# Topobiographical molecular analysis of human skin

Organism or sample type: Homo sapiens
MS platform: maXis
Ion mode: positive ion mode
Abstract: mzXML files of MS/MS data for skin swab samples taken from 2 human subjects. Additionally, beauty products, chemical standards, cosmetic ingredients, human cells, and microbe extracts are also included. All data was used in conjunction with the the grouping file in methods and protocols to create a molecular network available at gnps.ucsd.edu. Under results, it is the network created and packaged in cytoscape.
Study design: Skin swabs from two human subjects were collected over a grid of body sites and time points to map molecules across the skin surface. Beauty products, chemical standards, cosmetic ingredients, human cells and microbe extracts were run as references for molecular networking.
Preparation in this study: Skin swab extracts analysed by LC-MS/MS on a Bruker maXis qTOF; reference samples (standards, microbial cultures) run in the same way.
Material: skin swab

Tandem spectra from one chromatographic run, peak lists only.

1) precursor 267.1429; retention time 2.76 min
124.0808  18, 125.0594  18, 138.0302  18, 187.1083  28, 189.1281  26, 192.0622  21, 257.0857  20, 265.1040  54, 265.1387  100, 265.2486  24

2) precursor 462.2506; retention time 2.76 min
101.0423  13, 145.0651  20, 147.0445  23, 148.0478  24, 191.0717  12, 233.1196  11, 367.1743  19, 409.2213  100, 410.2247  19, 459.7029  11

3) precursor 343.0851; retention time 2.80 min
105.0316  16, 137.0203  5, 163.0739  75, 164.0761  11, 181.0477  100, 182.0507  17, 183.0536  4, 199.0576  14, 283.0895  4, 325.0883  15

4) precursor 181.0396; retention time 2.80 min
97.0252  38, 97.9681  32, 105.0306  30, 107.0106  24, 121.0609  29, 123.0038  39, 136.9392  24, 138.0273  48, 153.0518  100, 171.0636  57

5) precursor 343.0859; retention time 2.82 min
105.0317  16, 110.0345  3, 140.0449  4, 155.0682  3, 163.0737  63, 164.0760  11, 181.0477  100, 182.0497  7, 199.0587  11, 325.0904  19

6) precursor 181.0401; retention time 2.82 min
95.0116  48, 97.9655  25, 110.0330  60, 125.0577  61, 129.0528  25, 138.0285  47, 153.0529  100, 159.9684  27, 171.0614  45, 179.0883  27

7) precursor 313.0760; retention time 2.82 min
105.0312  69, 149.0573  100, 150.0620  13, 151.0358  48, 177.0893  14, 275.1994  15, 279.1398  11, 295.0786  11, 311.1441  12, 313.0776  11

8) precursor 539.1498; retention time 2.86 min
140.0423  10, 151.0367  11, 181.0477  100, 197.0777  13, 199.0563  13, 337.1001  11, 343.1010  56, 498.4877  11, 507.5029  20, 508.0084  11

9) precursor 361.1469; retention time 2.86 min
105.0316  37, 119.0503  5, 147.0427  8, 161.0598  7, 163.0733  100, 164.0759  19, 165.0748  5, 167.0671  6, 305.2160  5, 343.1578  5

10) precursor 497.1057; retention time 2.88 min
153.0523  13, 181.0475  100, 182.0499  25, 199.0598  17, 325.0907  31, 337.1021  73, 338.1052  23, 343.1003  26, 344.1071  13, 495.1695  13

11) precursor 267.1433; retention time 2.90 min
91.0531  47, 105.0311  44, 127.0035  47, 128.0655  53, 143.0527  44, 154.0744  51, 182.1038  89, 194.0817  78, 194.1233  45, 249.1088  100

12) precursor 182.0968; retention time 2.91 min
101.0952  2, 107.0696  13, 131.0372  3, 145.0145  2, 149.0467  3, 154.0731  4, 163.0259  3, 163.1309  100, 164.1343  9, 175.0613  2

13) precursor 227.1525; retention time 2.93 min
109.0996  100, 123.0788  40, 127.1095  85, 133.0984  19, 151.1096  78, 153.0905  19, 167.1395  24, 173.1283  25, 191.1399  28, 209.1503  85

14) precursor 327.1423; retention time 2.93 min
101.0966  9, 107.0690  54, 123.0355  8, 137.0572  15, 163.0688  10, 163.1306  100, 203.1084  12, 285.2727  16, 295.1321  14, 325.1915  18

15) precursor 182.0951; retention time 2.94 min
107.0688  10, 125.0934  2, 149.0479  3, 154.0729  4, 162.0624  2, 163.0247  2, 163.1308  100, 164.1349  9, 165.1239  3, 180.0716  7

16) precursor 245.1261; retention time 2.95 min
97.0989  17, 125.0945  100, 135.0820  17, 153.0880  42, 171.0989  75, 189.1113  50, 190.1087  19, 219.0891  15, 227.1270  46, 228.1362  16

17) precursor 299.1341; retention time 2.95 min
91.0519  14, 103.0375  15, 105.0689  18, 107.0848  55, 111.0427  30, 129.0528  79, 135.0790  100, 147.0639  40, 165.0727  23, 177.0880  16

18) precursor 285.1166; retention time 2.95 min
98.9731  72, 138.1423  54, 158.9943  80, 191.0771  60, 191.1402  56, 219.0188  72, 251.1328  78, 261.0972  86, 265.2561  100, 279.1157  80

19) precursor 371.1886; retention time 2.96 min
107.0848  10, 122.0714  10, 133.0997  98, 134.1020  8, 135.0790  8, 137.0943  46, 149.1296  21, 191.1417  100, 192.1446  14, 209.1523  38

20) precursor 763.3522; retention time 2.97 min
119.0807  9, 157.0201  9, 205.0454  9, 283.1201  11, 357.1205  12, 393.1839  100, 394.1872  28, 395.1924  12, 428.1071  9, 575.2816  11

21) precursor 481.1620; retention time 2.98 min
122.0343  12, 137.0578  100, 194.0698  13, 265.0800  11, 281.0821  11, 285.1080  23, 297.1104  55, 327.1244  14, 421.1598  32, 433.1624  16

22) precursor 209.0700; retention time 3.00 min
103.0513  8, 121.0632  14, 145.0265  36, 147.0420  10, 149.0578  53, 177.0528  100, 178.0582  13, 181.0826  16, 191.0683  58, 192.0721  8

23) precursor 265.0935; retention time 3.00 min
115.0524  67, 128.0589  29, 145.0631  25, 173.0584  83, 190.0609  48, 203.0711  26, 205.0833  100, 206.0845  21, 209.1127  26, 217.0839  76

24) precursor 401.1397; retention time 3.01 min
167.0672  47, 173.0675  38, 217.0833  55, 265.0801  24, 272.1482  30, 323.1232  23, 330.1035  37, 331.1186  39, 351.1189  49, 383.1465  100

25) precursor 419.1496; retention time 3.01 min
167.0686  28, 173.0578  36, 205.0831  100, 217.0838  59, 235.0941  41, 247.0942  20, 265.1042  27, 330.1061  29, 383.1446  28, 401.1559  30

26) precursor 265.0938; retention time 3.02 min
115.0524  35, 128.0609  22, 145.0623  19, 156.0556  19, 173.0574  76, 174.0592  17, 190.0601  30, 205.0820  100, 209.1147  39, 217.0828  36

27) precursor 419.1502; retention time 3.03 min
145.0613  24, 167.0683  34, 173.0567  47, 190.0623  32, 205.0838  100, 217.0816  32, 235.0950  45, 265.1050  32, 330.1048  21, 402.1611  26

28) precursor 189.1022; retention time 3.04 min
97.0994  22, 107.0836  35, 125.0942  100, 126.0972  9, 133.1021  12, 135.0769  20, 143.1066  7, 153.0919  11, 154.0932  6, 171.1001  58

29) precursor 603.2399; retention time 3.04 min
209.0471  17, 227.0571  28, 228.0599  4, 245.0682  40, 263.0774  22, 365.1315  5, 415.1616  100, 416.1643  20, 417.1681  8, 433.1734  5

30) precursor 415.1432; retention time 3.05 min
153.0214  29, 171.0301  58, 181.0520  38, 183.0300  44, 201.0397  29, 209.0461  57, 227.0560  100, 245.0712  66, 259.0596  29, 263.0775  52

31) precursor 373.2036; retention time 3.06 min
109.0997  24, 119.0851  7, 133.0986  7, 135.1153  28, 151.1092  8, 175.1466  26, 193.1566  40, 194.1586  8, 211.1670  100, 212.1710  11

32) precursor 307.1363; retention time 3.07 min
91.0493  43, 128.9783  35, 147.1141  45, 161.0744  43, 176.1130  37, 205.0796  37, 243.1422  43, 245.1646  40, 291.1263  51, 305.1356  100

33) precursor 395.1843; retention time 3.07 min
141.0858  44, 166.0707  42, 177.0861  85, 185.1086  46, 193.0803  42, 309.1676  42, 310.0807  51, 319.0973  41, 392.7196  44, 393.1819  100

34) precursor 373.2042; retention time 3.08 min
109.0610  6, 109.0987  12, 119.0818  12, 133.1008  6, 135.1153  14, 175.1453  18, 193.1563  34, 209.1509  6, 211.1669  100, 212.1703  11

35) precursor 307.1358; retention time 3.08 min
96.9274  32, 100.0825  30, 112.9862  32, 149.1297  36, 160.9861  30, 190.9782  37, 203.0728  32, 291.1888  51, 298.1440  34, 305.1350  100

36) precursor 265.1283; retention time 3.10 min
160.9886  43, 163.1094  52, 173.0552  54, 185.0436  42, 196.9896  42, 200.0879  42, 209.1170  100, 235.0613  54, 249.1475  55, 263.1255  70

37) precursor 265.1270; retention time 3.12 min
138.9872  50, 165.0857  82, 173.0970  56, 190.1301  52, 209.1152  66, 225.0373  68, 225.1029  50, 230.1481  52, 262.9911  56, 263.1282  100

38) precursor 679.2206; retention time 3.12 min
147.0417  4, 181.0473  4, 337.1007  49, 338.1031  10, 339.1065  5, 365.1335  100, 366.1361  20, 367.1434  7, 537.8158  3, 677.4081  3

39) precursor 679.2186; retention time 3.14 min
181.0472  4, 285.1039  3, 320.0746  4, 335.1679  4, 337.1018  69, 338.1049  16, 365.1339  100, 366.1361  21, 367.1389  6, 433.1611  4

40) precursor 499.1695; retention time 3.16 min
133.0653  16, 170.0475  14, 181.0509  22, 229.0508  14, 266.1116  14, 297.1458  15, 311.0652  18, 337.1000  100, 496.1866  42, 496.6892  14

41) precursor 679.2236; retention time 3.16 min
282.1106  4, 335.1812  6, 337.1019  65, 338.1058  30, 338.1977  6, 365.1325  100, 366.1360  41, 367.1439  9, 496.1894  4, 533.9222  4

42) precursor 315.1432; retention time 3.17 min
105.0320  34, 105.0690  12, 107.0472  72, 108.0519  10, 133.0641  23, 149.0584  100, 150.0614  14, 177.0894  12, 238.0888  8, 313.1584  19

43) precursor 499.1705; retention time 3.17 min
121.0653  15, 163.0764  18, 168.0618  14, 175.0355  14, 181.0486  26, 193.0849  14, 337.1033  100, 338.1049  15, 377.2491  15, 497.1781  16

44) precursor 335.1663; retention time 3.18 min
95.0458  51, 105.0300  43, 149.0580  100, 150.0620  90, 175.0749  43, 211.1282  45, 237.1131  43, 272.0406  49, 317.1540  45, 333.2118  49

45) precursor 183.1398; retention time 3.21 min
108.0165  2, 123.0061  3, 153.0510  6, 154.0597  2, 156.1372  100, 157.1400  15, 181.0477  21

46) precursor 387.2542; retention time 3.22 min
105.0311  5, 133.0837  4, 178.1188  5, 181.0483  7, 205.1291  100, 206.1330  18, 224.0453  7, 234.1346  4, 239.2703  4, 282.0779  11

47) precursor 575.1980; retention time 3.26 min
129.0506  5, 147.0321  5, 233.0733  10, 336.1498  6, 337.1007  11, 365.1317  100, 366.1346  21, 367.1418  7, 415.2230  7, 439.1236  6

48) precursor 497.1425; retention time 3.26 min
125.0590  8, 151.0371  100, 152.0398  11, 169.0476  24, 185.0793  32, 253.0682  7, 295.0771  21, 313.0898  25, 314.0897  7, 337.0983  6

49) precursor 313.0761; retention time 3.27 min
105.0306  37, 149.0576  100, 150.0619  8, 151.0370  36, 152.0367  8, 177.0913  13, 199.0768  6, 275.1988  7, 295.0778  8, 296.0859  6

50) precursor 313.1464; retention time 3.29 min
105.0330  22, 145.1218  6, 149.0574  100, 150.0632  11, 177.0887  9, 209.1116  11, 212.0971  5, 241.1097  6, 260.1102  5, 279.1476  7

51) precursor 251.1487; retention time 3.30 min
131.0834  38, 135.1189  41, 159.1172  36, 164.7998  41, 190.0812  55, 191.1081  41, 193.1272  72, 196.0531  42, 234.1497  39, 249.1428  100

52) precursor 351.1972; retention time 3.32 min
122.0979  61, 128.0565  61, 131.1095  67, 133.0837  64, 228.0508  67, 235.1256  69, 325.1455  64, 333.1866  92, 348.8352  67, 349.2037  100

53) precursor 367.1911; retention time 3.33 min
112.0846  2, 185.1158  3, 243.0893  3, 251.1241  13, 282.1274  2, 285.1308  2, 309.1655  8, 339.1089  2, 365.1341  100, 365.1907  6

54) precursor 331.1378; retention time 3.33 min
105.0317  22, 137.0558  17, 149.0579  100, 150.0609  12, 151.0741  36, 255.1018  11, 285.1083  26, 287.1257  28, 288.1267  14, 313.1439  12

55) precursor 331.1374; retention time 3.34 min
105.0331  12, 149.0577  100, 150.0586  10, 151.0727  14, 210.0607  7, 255.0972  8, 277.1775  6, 285.1077  8, 287.1257  13, 313.1404  6

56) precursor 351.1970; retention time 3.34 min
132.9737  56, 148.1190  58, 157.1023  65, 183.1393  58, 187.0423  60, 195.1329  70, 235.0947  100, 293.1355  77, 324.0423  58, 349.1956  70

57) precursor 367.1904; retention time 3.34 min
161.1299  2, 217.0860  2, 237.1163  2, 251.1234  4, 309.1678  4, 365.0618  2, 365.1330  100, 365.1905  6

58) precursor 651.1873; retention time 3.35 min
135.0797  6, 197.0092  7, 335.1760  9, 337.1031  100, 338.1028  20, 641.8861  7, 642.3859  6, 644.3597  9, 644.8660  11, 645.3639  8

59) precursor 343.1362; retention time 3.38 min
104.0918  5, 105.0323  54, 106.0320  9, 125.0572  9, 128.0609  6, 146.0405  5, 163.0728  100, 164.0780  17, 165.0723  7, 327.0659  7

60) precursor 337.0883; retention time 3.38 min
163.0764  17, 181.0485  24, 215.0140  16, 271.0118  17, 276.0871  17, 279.1099  15, 291.0496  24, 313.1209  17, 335.1102  16, 335.1764  100
